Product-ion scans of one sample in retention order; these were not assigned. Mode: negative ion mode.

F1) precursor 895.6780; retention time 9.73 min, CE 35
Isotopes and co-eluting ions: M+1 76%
peak_mz,int
124.018,11
163.842,16
227.044,18
231.832,20
397.310,19
447.868,19
480.555,23
838.762,24
849.573,100

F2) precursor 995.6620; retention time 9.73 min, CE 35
peak_mz,int
112.985,100
112.989,17
116.878,14
135.873,13
142.934,17
143.852,20
180.972,22
281.247,59
283.263,40
297.993,19
480.393,18
514.652,20
799.667,92

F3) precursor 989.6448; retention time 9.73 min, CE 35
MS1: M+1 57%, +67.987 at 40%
peak_mz,int
100.012,10
115.074,9
115.872,10
121.012,11
146.960,44
153.166,13
168.136,13
172.109,14
174.955,100
512.419,19
722.436,19
835.092,18
943.784,52

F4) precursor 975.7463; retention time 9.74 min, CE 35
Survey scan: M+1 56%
peak_mz,int
104.008,17
135.930,23
162.868,22
211.004,26
239.258,28
281.247,100
349.263,30
486.553,33
544.035,36
625.487,31
686.359,31
797.558,49
911.729,47
929.734,43

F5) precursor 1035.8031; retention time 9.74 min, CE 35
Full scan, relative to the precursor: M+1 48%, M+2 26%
peak_mz,int
100.967,34
102.956,38
112.985,66
132.934,42
135.093,43
162.010,65
169.185,53
197.231,54
281.075,61
281.247,100
567.823,67
721.905,71
899.760,67

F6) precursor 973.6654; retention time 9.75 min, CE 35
peak_mz,int
117.954,11
137.002,10
192.838,11
227.777,13
281.247,48
302.059,15
307.189,18
419.260,15
696.521,15
777.550,39
794.561,23
795.561,100
909.636,26
927.724,59

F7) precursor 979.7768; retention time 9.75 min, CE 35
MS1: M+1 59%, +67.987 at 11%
peak_mz,int
122.921,5
135.940,6
139.004,6
206.240,7
283.263,10
286.892,7
317.118,8
368.955,9
651.393,10
729.485,9
825.926,9
841.287,10
933.668,100

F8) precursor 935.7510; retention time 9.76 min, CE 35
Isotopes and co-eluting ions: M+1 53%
peak_mz,int
101.862,47
112.986,50
114.099,50
160.957,73
210.069,75
221.230,91
247.861,81
325.713,82
397.943,94
595.667,94
601.507,87
824.536,100
844.985,83

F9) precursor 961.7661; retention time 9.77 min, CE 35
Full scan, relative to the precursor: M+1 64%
peak_mz,int
100.860,65
112.922,62
130.053,66
166.033,79
188.154,73
224.232,90
255.720,74
367.874,93
488.483,95
615.613,94
800.993,94
815.105,100
864.234,98

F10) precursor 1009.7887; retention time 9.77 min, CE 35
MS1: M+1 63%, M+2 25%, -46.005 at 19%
peak_mz,int
102.856,18
102.956,23
110.885,20
228.833,27
248.147,35
255.232,100
281.247,97
283.262,34
305.334,27
376.433,31
485.698,33
650.016,32
740.474,34
802.269,35

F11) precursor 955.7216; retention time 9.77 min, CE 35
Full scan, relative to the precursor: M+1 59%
peak_mz,int
230.743,4
281.247,4
293.806,5
326.248,4
636.034,4
715.677,4
730.427,5
777.543,36
802.566,7
819.582,25
888.381,4
890.829,4
891.629,7
909.646,100

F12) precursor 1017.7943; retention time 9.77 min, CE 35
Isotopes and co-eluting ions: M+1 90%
peak_mz,int
112.985,22
128.127,23
130.960,25
194.938,29
206.085,26
231.811,32
281.247,100
405.005,40
512.708,33
600.708,31
613.860,33
614.047,42
736.755,35
839.998,38

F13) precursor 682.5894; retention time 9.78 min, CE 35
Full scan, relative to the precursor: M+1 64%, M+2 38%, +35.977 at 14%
peak_mz,int
159.188,82
180.864,86
206.214,93
325.124,88
344.934,84
358.712,100
451.822,88
607.188,89

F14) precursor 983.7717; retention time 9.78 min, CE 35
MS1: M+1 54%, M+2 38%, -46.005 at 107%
peak_mz,int
115.085,35
130.922,38
173.007,41
210.936,48
232.031,42
255.232,100
277.084,49
448.853,50
514.176,48
514.386,52
646.233,49
706.829,50
946.909,57
959.600,52

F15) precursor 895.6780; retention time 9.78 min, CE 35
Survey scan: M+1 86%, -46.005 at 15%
peak_mz,int
115.855,12
120.010,11
223.177,16
321.214,19
373.913,21
530.969,16
824.211,17
849.574,100

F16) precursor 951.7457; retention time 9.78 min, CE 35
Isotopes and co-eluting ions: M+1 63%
peak_mz,int
135.967,35
136.984,39
281.247,100
288.943,42
306.037,55
916.212,65
922.443,51

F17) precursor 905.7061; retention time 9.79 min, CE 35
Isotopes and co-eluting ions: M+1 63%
peak_mz,int
101.072,48
110.095,53
112.962,51
135.139,59
135.882,70
170.204,87
255.232,100
373.792,89
478.752,84
635.391,100

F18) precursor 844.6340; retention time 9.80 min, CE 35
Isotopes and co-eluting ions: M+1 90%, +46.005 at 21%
peak_mz,int
89.104,39
104.890,39
121.840,53
132.936,62
159.933,66
173.141,62
200.250,77
217.859,77
233.294,70
279.330,69
324.845,85
332.951,83
559.825,100
648.624,87

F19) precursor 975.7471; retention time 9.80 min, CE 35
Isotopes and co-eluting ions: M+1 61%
peak_mz,int
178.231,18
192.220,20
259.142,24
281.247,100
291.195,32
537.406,25
620.048,24
911.730,38
929.730,32

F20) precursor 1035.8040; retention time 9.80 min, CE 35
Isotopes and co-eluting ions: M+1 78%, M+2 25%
peak_mz,int
128.114,25
156.901,27
253.935,32
281.248,100
339.210,35
435.240,36
476.296,40
538.016,36

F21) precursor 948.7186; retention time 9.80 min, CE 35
peak_mz,int
114.100,23
120.858,18
400.672,30
571.379,31
636.958,31
643.620,33
752.175,32
902.716,100
931.394,35

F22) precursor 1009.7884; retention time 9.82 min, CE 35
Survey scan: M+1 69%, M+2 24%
peak_mz,int
105.968,24
165.205,28
174.828,32
183.171,33
221.242,29
255.232,67
281.247,100
747.629,35
802.632,44

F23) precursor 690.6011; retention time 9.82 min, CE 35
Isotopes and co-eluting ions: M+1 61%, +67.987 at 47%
peak_mz,int
338.143,11
388.460,9
461.777,11
554.337,35
561.226,12
564.706,10
614.586,100
644.384,15
662.881,11

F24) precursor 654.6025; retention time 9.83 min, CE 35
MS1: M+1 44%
peak_mz,int
103.953,19
123.772,18
147.274,18
147.292,22
147.301,21
147.311,74
147.320,30
147.330,29
147.339,20
173.401,37
173.410,100
179.391,18
321.514,19
398.521,20

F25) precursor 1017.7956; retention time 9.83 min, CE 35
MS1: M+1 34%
peak_mz,int
115.042,26
125.870,29
255.231,62
281.247,100
585.107,43

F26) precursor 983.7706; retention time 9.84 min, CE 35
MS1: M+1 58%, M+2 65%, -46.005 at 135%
peak_mz,int
103.910,67
147.129,74
156.924,72
162.990,76
171.040,80
254.311,82
255.231,98
405.899,83
589.782,100
648.344,94

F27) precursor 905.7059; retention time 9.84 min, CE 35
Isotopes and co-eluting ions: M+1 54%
peak_mz,int
99.884,42
104.987,45
118.955,44
125.125,50
128.067,50
249.306,82
268.133,100
294.071,72
305.954,77
517.668,90
820.841,79

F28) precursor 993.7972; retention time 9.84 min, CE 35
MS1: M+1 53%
peak_mz,int
110.975,16
112.985,33
135.886,15
154.818,18
157.877,18
233.980,21
281.247,100
283.263,33
338.327,21
364.077,22
518.718,25

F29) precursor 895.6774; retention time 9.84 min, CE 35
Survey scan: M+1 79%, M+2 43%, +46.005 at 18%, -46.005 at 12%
peak_mz,int
119.135,19
147.069,17
150.024,17
633.929,23
639.422,25
819.671,25
849.575,100

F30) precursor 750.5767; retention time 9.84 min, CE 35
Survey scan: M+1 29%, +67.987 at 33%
peak_mz,int
102.956,100
107.935,40
123.084,36
125.997,33
162.132,57
162.211,41
260.796,62
413.085,72
490.388,51
699.157,63

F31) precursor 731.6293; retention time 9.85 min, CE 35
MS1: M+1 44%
peak_mz,int
84.009,31
244.942,7
376.242,10
390.375,21
448.917,8
462.288,38
463.290,59
552.337,18
553.341,62
554.315,7
594.388,9
595.388,61
646.616,34
685.438,100

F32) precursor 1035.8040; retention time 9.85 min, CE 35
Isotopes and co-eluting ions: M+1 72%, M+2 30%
peak_mz,int
104.119,27
112.985,45
119.959,33
151.889,36
208.958,36
210.099,33
281.247,100
319.192,39
423.040,41
828.646,51
998.601,44

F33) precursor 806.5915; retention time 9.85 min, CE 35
peak_mz,int
100.933,11
115.920,6
158.974,14
610.510,4
627.518,29
628.521,100
670.569,1
742.607,4
760.617,70

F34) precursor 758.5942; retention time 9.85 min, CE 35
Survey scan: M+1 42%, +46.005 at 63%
peak_mz,int
104.036,6
110.975,100
123.056,8
127.870,8
157.184,8
203.231,11
208.012,10
240.746,10
278.716,10
309.743,11
313.849,11
372.704,11
712.455,28

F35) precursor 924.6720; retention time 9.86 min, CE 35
peak_mz,int
112.985,100
140.000,30
170.916,32
170.941,32
232.238,36
288.808,47
305.274,38
540.707,40
662.004,49
678.882,39

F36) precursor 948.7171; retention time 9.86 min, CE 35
peak_mz,int
96.126,23
133.026,38
135.064,36
151.827,33
174.148,42
255.231,55
387.856,43
532.611,42
536.245,41
557.246,41
695.880,43
902.717,100

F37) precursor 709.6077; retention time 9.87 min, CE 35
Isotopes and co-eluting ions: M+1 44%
peak_mz,int
139.931,81
305.799,92
333.390,98
362.838,87
432.697,91
499.773,86
508.671,96
625.490,100
676.126,95

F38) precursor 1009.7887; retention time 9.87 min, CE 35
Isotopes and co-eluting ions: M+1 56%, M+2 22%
peak_mz,int
109.103,22
159.011,25
178.862,34
249.948,31
255.231,75
281.247,100
315.077,31
716.537,34
751.961,40

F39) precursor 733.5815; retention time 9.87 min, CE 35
peak_mz,int
91.039,4
95.041,4
112.985,100
154.150,6
190.063,7
204.758,7
320.065,7
349.225,7
353.844,8
359.848,7
391.685,7
517.365,8
628.520,36
688.578,43

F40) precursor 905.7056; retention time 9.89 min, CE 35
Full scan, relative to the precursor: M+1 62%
peak_mz,int
117.132,41
132.003,49
136.934,49
153.053,48
189.986,59
195.239,55
220.844,53
272.336,53
344.326,46
727.585,83
756.053,68
761.247,66
827.063,63
859.672,100

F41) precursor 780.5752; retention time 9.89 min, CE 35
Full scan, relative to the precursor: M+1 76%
peak_mz,int
100.933,75
115.920,45
125.941,7
158.974,100
251.278,8
344.080,8
351.048,9
363.936,8
364.319,11
365.426,8
392.369,10
419.352,9
564.535,11
606.986,9

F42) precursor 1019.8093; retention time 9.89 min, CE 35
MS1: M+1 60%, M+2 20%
peak_mz,int
112.985,75
126.059,69
134.850,62
142.187,54
147.102,82
184.928,63
201.786,71
205.935,76
232.181,82
281.030,79
388.264,100
418.956,81
699.890,85
884.396,100

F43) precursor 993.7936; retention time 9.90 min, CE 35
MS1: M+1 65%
peak_mz,int
98.856,11
109.987,13
115.920,14
144.819,18
231.860,22
281.247,92
283.263,100
376.900,21
482.434,25
573.523,27

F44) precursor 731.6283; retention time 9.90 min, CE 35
peak_mz,int
84.009,20
145.144,7
368.294,7
447.985,7
462.288,37
463.290,49
552.336,15
553.340,67
594.386,11
595.388,46
601.571,7
614.481,7
646.616,14
685.438,100

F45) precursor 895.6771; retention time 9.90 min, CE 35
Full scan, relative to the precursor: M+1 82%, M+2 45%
peak_mz,int
119.972,18
141.182,24
142.983,22
165.010,26
204.860,25
391.019,27
438.296,27
455.919,26
496.193,27
512.105,26
759.522,39
849.571,100

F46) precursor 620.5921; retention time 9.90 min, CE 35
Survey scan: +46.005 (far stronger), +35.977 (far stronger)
peak_mz,int
190.243,12
270.805,12
271.744,11
360.130,12
364.357,52
620.596,100

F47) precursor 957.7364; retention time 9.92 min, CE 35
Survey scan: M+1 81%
peak_mz,int
96.960,36
150.039,28
185.805,22
190.152,26
453.190,35
536.193,27
777.461,29
779.545,40
818.070,27
821.578,50
825.850,31
911.646,100

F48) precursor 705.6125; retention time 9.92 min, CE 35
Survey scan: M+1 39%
peak_mz,int
84.009,100
99.883,37
170.175,38
196.238,35
216.064,38
255.875,37
282.732,39
292.805,40
329.028,35
364.358,46
380.876,39
439.296,42
547.176,39
620.601,92

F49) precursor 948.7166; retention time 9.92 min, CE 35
peak_mz,int
170.889,84
184.875,87
250.721,100
258.109,89
336.411,91
770.639,97

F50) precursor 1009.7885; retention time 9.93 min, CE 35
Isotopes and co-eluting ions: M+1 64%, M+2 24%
peak_mz,int
151.156,27
153.026,26
154.099,23
198.149,26
229.948,24
255.232,100
269.175,63
272.213,23
281.247,81
521.631,27
590.138,25
596.225,28
615.493,31
835.599,30

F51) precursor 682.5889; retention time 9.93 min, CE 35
peak_mz,int
84.903,17
225.165,21
509.937,19
679.449,25
682.588,100

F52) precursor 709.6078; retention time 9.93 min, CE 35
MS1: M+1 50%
peak_mz,int
112.985,100
125.033,71
145.090,72
237.049,76
254.210,81
331.263,83
376.857,77
380.119,81
441.747,72
486.039,71
501.797,76
525.022,82
632.639,82

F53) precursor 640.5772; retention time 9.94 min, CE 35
peak_mz,int
89.999,93
162.157,92
209.769,95
210.071,100
262.183,94
363.812,93
392.243,98
460.273,94

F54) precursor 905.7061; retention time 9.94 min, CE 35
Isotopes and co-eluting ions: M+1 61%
peak_mz,int
109.097,42
111.910,34
121.144,40
124.831,46
212.206,67
237.219,53
683.953,68
727.589,100
792.780,57
859.692,84

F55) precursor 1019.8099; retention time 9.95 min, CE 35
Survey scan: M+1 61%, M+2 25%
peak_mz,int
100.933,50
120.124,52
281.247,94
287.895,87
359.014,98
381.280,80
412.917,77
417.036,100
447.700,90
828.716,86

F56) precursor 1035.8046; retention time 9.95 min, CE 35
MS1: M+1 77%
peak_mz,int
119.909,17
154.883,17
174.181,18
177.842,19
252.135,19
255.262,24
269.174,34
281.247,100
386.715,26
601.043,25
815.985,26
823.165,25
933.994,26

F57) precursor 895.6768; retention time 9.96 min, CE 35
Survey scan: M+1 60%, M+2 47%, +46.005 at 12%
peak_mz,int
93.901,7
95.933,9
104.876,9
107.961,9
115.878,11
140.061,11
145.043,12
341.223,17
503.557,18
849.574,100

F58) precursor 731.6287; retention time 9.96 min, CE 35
peak_mz,int
84.009,14
127.966,8
376.241,8
462.288,34
463.290,47
464.706,9
535.385,8
538.888,8
552.335,11
553.341,66
594.385,11
595.388,55
646.615,12
685.438,100

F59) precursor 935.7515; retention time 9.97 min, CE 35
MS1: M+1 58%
peak_mz,int
113.096,51
121.887,68
165.883,66
182.826,83
277.161,79
340.858,100
675.258,86
815.553,91
895.881,90

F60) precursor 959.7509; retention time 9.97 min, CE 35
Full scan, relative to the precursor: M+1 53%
peak_mz,int
148.070,37
182.215,39
261.962,38
281.248,69
846.349,56
959.753,100

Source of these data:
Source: Homo sapiens
Mass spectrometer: Obitrap ID-X Tribrid
Clinical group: deceased body donor
Time: 2-10 days (fresh, pre-placement)
Decomposition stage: Fresh
Material: tibial bone
Method: HILIC, negative ESI, metabolomics
Project: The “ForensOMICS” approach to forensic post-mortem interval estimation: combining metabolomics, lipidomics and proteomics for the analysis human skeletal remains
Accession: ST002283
